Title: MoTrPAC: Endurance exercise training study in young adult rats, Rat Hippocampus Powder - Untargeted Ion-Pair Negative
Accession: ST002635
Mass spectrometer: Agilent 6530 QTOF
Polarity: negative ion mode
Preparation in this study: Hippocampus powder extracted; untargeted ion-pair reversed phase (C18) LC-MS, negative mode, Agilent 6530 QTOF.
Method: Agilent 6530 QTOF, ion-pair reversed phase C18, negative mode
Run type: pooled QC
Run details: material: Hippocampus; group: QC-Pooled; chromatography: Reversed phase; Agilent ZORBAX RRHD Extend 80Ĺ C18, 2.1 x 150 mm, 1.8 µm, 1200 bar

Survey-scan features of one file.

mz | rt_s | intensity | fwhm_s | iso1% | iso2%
837.045 | 463 | 1.6e3 | 5 | - | -
704.996 | 463 | 1.5e3 | 8 | - | -
566.080 | 463 | 1.5e3 | 9 | - | -
462.154 | 463 | 1.4e3 | 9 | - | -
306.050 | 463 | 1.3e3 | 5 | - | -
711.007 | 463 | 1.3e3 | 11 | - | -
859.028 | 463 | 1.2e3 | 7 | - | -
949.014 | 463 | 1.1e3 | 8 | - | -
563.061 | 464 | 3.8e3 | 8 | - | -
489.039 | 464 | 3.4e3 | 21 | - | -
59.015 | 464 | 2.2e3 | 54 | - | -
911.064 | 464 | 1.8e3 | 5 | - | -
622.989 | 464 | 1.6e3 | 10 | - | -
678.124 | 464 | 1.5e3 | 7 | 31 | -
933.045 | 464 | 1.5e3 | 10 | 40 | -
496.195 | 464 | 1.3e3 | 9 | - | -
473.145 | 464 | 1.3e3 | 4 | - | -
955.036 | 464 | 1.2e3 | 5 | - | -
363.007 | 465 | 3.2e3 | 9 | - | -
609.016 | 465 | 2.1e3 | 10 | - | -
629.007 | 465 | 1.7e3 | 6 | - | -
823.046 | 465 | 1.6e3 | 5 | - | -
883.020 | 465 | 1.3e3 | 7 | - | -
480.983 | 465 | 1.2e3 | 11 | - | -
438.994 | 466 | 2.8e3 | 10 | - | -
889.037 | 466 | 2.2e3 | 7 | 30 | -
867.054 | 466 | 2.2e3 | 8 | - | -
520.996 | 466 | 2.2e3 | 11 | - | -
527.013 | 466 | 2.0e3 | 12 | - | -
423.028 | 466 | 1.8e3 | 6 | - | -
358.950 | 466 | 1.7e3 | 8 | - | -
793.025 | 466 | 1.0e3 | 11 | - | -
541.033 | 467 | 3.9e3 | 7 | 18 | -
445.011 | 467 | 2.5e3 | 10 | - | -
801.063 | 467 | 1.4e3 | 7 | - | -
1005.956 | 470 | 4.5e3 | 3 | - | -
805.984 | 470 | 3.8e3 | 4 | - | -
966.000 | 470 | 3.3e3 | 5 | - | -
1024.041 | 470 | 3.1e3 | 4 | - | -
1064.993 | 470 | 1.6e3 | 7 | - | -
967.020 | 470 | 1.2e3 | 8 | - | -
82.955 | 471 | 1.6e3 | 4 | - | -
865.069 | 471 | 1.5e3 | 5 | - | -
887.049 | 471 | 1.4e3 | 6 | 48 | -
627.068 | 472 | 3.4e3 | 6 | 24 | -
502.999 | 472 | 2.3e3 | 7 | - | -
621.008 | 472 | 1.2e3 | 7 | - | -
429.989 | 473 | 3.5e3 | 7 | 19 | -
553.046 | 473 | 3.2e3 | 7 | 32 | -
471.040 | 473 | 3.0e3 | 6 | - | -
427.014 | 473 | 2.8e3 | 7 | - | -
1031.030 | 473 | 2.6e3 | 9 | 40 | -
405.031 | 473 | 2.5e3 | 7 | - | -
789.004 | 473 | 2.3e3 | 6 | 54 | -
767.020 | 473 | 2.3e3 | 5 | - | -
465.024 | 473 | 1.9e3 | 5 | - | -
493.026 | 473 | 1.8e3 | 5 | - | -
1036.037 | 473 | 1.5e3 | 8 | - | -
627.019 | 473 | 1.5e3 | 9 | - | -
167.932 | 473 | 1.4e3 | 7 | - | -
442.987 | 473 | 1.4e3 | 5 | - | -
899.065 | 473 | 1.3e3 | 6 | - | -
486.968 | 473 | 1.3e3 | 6 | - | -
690.059 | 473 | 1.2e3 | 6 | - | -
690.017 | 473 | 1.2e3 | 8 | - | -
542.954 | 473 | 1.1e3 | 5 | - | -
547.024 | 473 | 1.1e3 | 6 | - | -
691.028 | 474 | 4.0e3 | 6 | 34 | -
1009.047 | 474 | 2.9e3 | 5 | 37 | 27
423.967 | 474 | 2.5e3 | 6 | - | -
1086.150 | 474 | 2.4e3 | 5 | 37 | -
1037.045 | 474 | 1.7e3 | 6 | - | -
524.984 | 474 | 1.5e3 | 7 | - | -
685.015 | 474 | 1.5e3 | 6 | - | -
907.092 | 474 | 1.4e3 | 5 | - | -
438.973 | 474 | 1.4e3 | 5 | - | -
768.973 | 474 | 1.3e3 | 6 | - | -
706.992 | 474 | 1.3e3 | 6 | - | -
505.978 | 474 | 1.2e3 | 6 | - | -
713.011 | 474 | 1.0e3 | 7 | - | -
762.117 | 475 | 3.2e3 | 6 | 34 | -
839.001 | 475 | 2.3e3 | 7 | - | -
1113.041 | 475 | 2.2e3 | 6 | 37 | -
1100.040 | 475 | 2.2e3 | 8 | - | -
509.016 | 475 | 2.1e3 | 7 | - | -
769.988 | 475 | 1.7e3 | 9 | - | -
1094.021 | 475 | 1.4e3 | 5 | - | -
873.981 | 475 | 1.3e3 | 8 | - | -
492.984 | 476 | 2.9e3 | 7 | - | -
1108.134 | 476 | 1.7e3 | 6 | 56 | -
1116.011 | 476 | 1.4e3 | 10 | - | -
606.984 | 476 | 1.0e3 | 7 | - | -
1093.056 | 479 | 3.3e3 | 7 | 53 | -
1041.050 | 479 | 2.5e3 | 5 | - | -
1019.074 | 479 | 2.1e3 | 5 | - | -
1079.048 | 479 | 2.0e3 | 4 | - | -
584.035 | 479 | 1.1e3 | 4 | - | -
700.121 | 479 | 1.0e3 | 6 | - | -
717.036 | 480 | 4.3e3 | 6 | 27 | -
1065.068 | 480 | 4.1e3 | 5 | - | -
983.947 | 480 | 3.6e3 | 6 | - | -
955.927 | 480 | 2.4e3 | 6 | - | -
734.048 | 480 | 1.2e3 | 5 | - | -
214.172 | 480 | 1.2e3 | 6 | - | -
622.051 | 481 | 4.5e3 | 6 | 26 | -
607.042 | 481 | 4.2e3 | 6 | 30 | -
1082.086 | 481 | 2.6e3 | 5 | 53 | -
913.568 | 481 | 1.9e3 | 4 | - | -
444.994 | 481 | 1.8e3 | 5 | - | -
1124.037 | 481 | 1.7e3 | 5 | - | -
1069.088 | 481 | 1.2e3 | 4 | - | -
809.983 | 481 | 1.1e3 | 5 | - | -
867.011 | 481 | 1.1e3 | 7 | - | -
1043.084 | 482 | 4.0e3 | 5 | 46 | -
1084.095 | 482 | 3.7e3 | 4 | 53 | -
1139.047 | 482 | 3.0e3 | 7 | 49 | -
902.574 | 482 | 2.8e3 | 4 | 67 | -
1065.599 | 482 | 2.6e3 | 4 | 62 | -
899.592 | 482 | 2.2e3 | 4 | - | -
826.013 | 482 | 1.6e3 | 5 | - | -
724.132 | 482 | 1.5e3 | 5 | - | -
818.020 | 482 | 1.5e3 | 5 | - | -
468.989 | 482 | 1.3e3 | 4 | - | -
1113.090 | 482 | 1.2e3 | 6 | - | -
448.011 | 482 | 1.2e3 | 5 | - | -
1098.089 | 482 | 1.2e3 | 6 | - | -
1129.031 | 482 | 1.2e3 | 4 | - | -
1091.600 | 483 | 4.1e3 | 4 | 52 | -
749.059 | 483 | 2.8e3 | 5 | - | -
917.587 | 483 | 2.8e3 | 3 | - | -
713.073 | 483 | 2.7e3 | 5 | - | -
384.014 | 483 | 2.7e3 | 6 | - | -
1099.098 | 483 | 2.4e3 | 4 | - | -
906.591 | 483 | 2.4e3 | 4 | - | -
1134.074 | 483 | 2.3e3 | 5 | - | -
833.023 | 483 | 2.0e3 | 5 | - | -
811.000 | 483 | 2.0e3 | 6 | - | -
459.998 | 483 | 2.0e3 | 6 | - | -
1076.590 | 483 | 1.7e3 | 4 | 85 | -
1106.571 | 483 | 1.5e3 | 4 | - | -
1154.053 | 483 | 1.4e3 | 5 | - | -
802.011 | 483 | 1.3e3 | 6 | - | -
1148.044 | 483 | 1.3e3 | 5 | - | -
921.567 | 483 | 1.2e3 | 4 | - | -
932.559 | 483 | 1.2e3 | 5 | - | -
541.995 | 483 | 1.1e3 | 4 | - | -
763.061 | 486 | 2.2e3 | 4 | 30 | -
1126.114 | 486 | 2.2e3 | 4 | - | -
384.033 | 486 | 2.1e3 | 7 | 28 | -
1148.101 | 486 | 1.8e3 | 5 | 49 | -
1124.091 | 486 | 1.4e3 | 7 | - | -
469.013 | 486 | 1.4e3 | 11 | - | -
1034.134 | 486 | 1.1e3 | 4 | - | -
852.037 | 486 | 1.1e3 | 4 | - | -
1139.099 | 487 | 3.0e3 | 5 | 42 | -
917.047 | 487 | 2.0e3 | 12 | - | -
811.042 | 487 | 1.7e3 | 5 | - | -
916.276 | 487 | 1.0e3 | 6 | - | -
902.035 | 488 | 1.5e3 | 6 | - | -
911.026 | 488 | 1.1e3 | 4 | - | -
791.055 | 488 | 1.1e3 | 5 | - | -
218.049 | 489 | 1.8e3 | 8 | - | -
867.048 | 489 | 1.6e3 | 7 | - | -
581.107 | 489 | 1.5e3 | 5 | - | -
448.031 | 490 | 1.2e3 | 7 | - | -
463.012 | 491 | 1.6e3 | 17 | - | -
480.986 | 492 | 1.1e3 | 7 | - | -
576.186 | 494 | 1.3e3 | 6 | 38 | -
940.001 | 495 | 1.1e3 | 21 | - | -
217.003 | 495 | 1.1e3 | 17 | - | -
955.972 | 496 | 2.8e3 | 42 | - | -
462.154 | 496 | 1.1e3 | 9 | - | -
356.103 | 499 | 2.4e3 | 5 | - | -
1051.945 | 499 | 1.3e3 | 25 | - | -
505.000 | 499 | 1.3e3 | 20 | - | -
134.047 | 500 | 3.2e3 | 6 | - | -
958.321 | 500 | 1.0e3 | 7 | - | -
296.082 | 501 | 1.6e3 | 7 | - | -
116.929 | 501 | 1.1e3 | 14 | - | -
611.144 | 501 | 1.1e3 | 5 | - | -
658.260 | 502 | 1.4e3 | 10 | - | -
263.023 | 505 | 1.1e3 | 7 | - | -
161.914 | 505 | 1.0e3 | 20 | - | -
130.945 | 508 | 2.0e3 | 17 | - | -
1169.124 | 509 | 4.3e3 | 4 | - | -
516.012 | 509 | 2.9e3 | 4 | - | -
529.006 | 509 | 1.5e3 | 4 | - | -
1079.137 | 510 | 4.5e3 | 13 | 56 | 80
731.081 | 510 | 3.2e3 | 16 | - | -
319.037 | 510 | 3.2e3 | 9 | - | -
670.093 | 510 | 2.5e3 | 5 | - | -
518.060 | 510 | 2.4e3 | 8 | - | -
896.617 | 510 | 2.1e3 | 11 | 114 | -
1099.160 | 510 | 1.8e3 | 12 | - | -
1035.142 | 510 | 1.6e3 | 6 | - | -
668.111 | 510 | 1.6e3 | 4 | - | -
718.109 | 510 | 1.5e3 | 14 | - | -
458.063 | 510 | 1.1e3 | 5 | - | -
1065.169 | 511 | 4.1e3 | 12 | - | -
1059.157 | 511 | 3.9e3 | 9 | 73 | -
